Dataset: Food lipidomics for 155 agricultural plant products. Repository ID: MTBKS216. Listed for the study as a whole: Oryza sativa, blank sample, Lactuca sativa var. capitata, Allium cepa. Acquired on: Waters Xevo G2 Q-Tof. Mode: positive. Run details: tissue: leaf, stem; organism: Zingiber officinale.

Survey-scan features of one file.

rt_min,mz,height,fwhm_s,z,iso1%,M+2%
2.76,135.117,8.8e2,5,-,-,-
2.76,582.400,7.2e2,5,-,-,-
2.77,249.185,8.5e2,3,-,-,-
2.77,483.359,5.4e2,6,-,-,-
2.77,137.132,3.5e2,4,-,-,-
2.78,385.275,5.7e2,5,-,-,-
2.78,446.327,4.6e2,4,-,-,-
2.79,273.185,8.5e2,3,-,-,-
2.79,291.197,7.0e2,3,-,-,-
2.79,764.492,5.4e2,3,-,-,-
2.79,177.093,4.4e2,7,-,-,-
2.80,443.316,1.3e3,4,-,-,-
2.80,199.170,3.5e2,3,-,-,-
2.80,151.075,4.7e2,5,-,-,-
2.80,800.509,3.5e2,3,-,-,-
2.81,170.131,5.8e2,23,-,-,-
2.81,111.092,3.3e2,9,-,-,-
2.82,441.389,5.1e2,4,-,-,-
2.82,600.334,3.6e2,1,-,-,-
2.82,427.280,3.5e2,3,-,-,-
2.82,371.303,3.2e2,2,-,-,-
2.83,370.275,6.6e2,3,-,-,-
2.83,149.022,3.4e2,6,-,-,-
2.84,822.566,1.3e3,4,1,51,-
2.84,149.932,1.0e3,14,-,-,-
2.85,842.555,7.1e2,7,-,-,-
2.85,190.956,7.1e2,5,-,-,-
2.85,203.179,3.5e2,4,-,-,-
2.85,429.306,3.3e2,2,-,-,-
2.85,217.196,3.2e2,4,-,-,-
2.85,371.293,1.1e3,2,1,20,-
2.85,311.237,5.6e2,6,-,-,-
2.85,244.189,5.6e2,2,-,-,-
2.85,351.267,4.5e2,5,-,-,-
2.85,1072.219,3.4e2,5,3,120,-
2.86,121.065,7.5e2,3,-,-,-
2.86,568.416,5.6e2,3,-,-,-
2.86,518.388,5.1e2,4,-,-,-
2.86,504.372,5.0e2,2,-,-,-
2.86,151.122,3.8e2,4,-,-,-
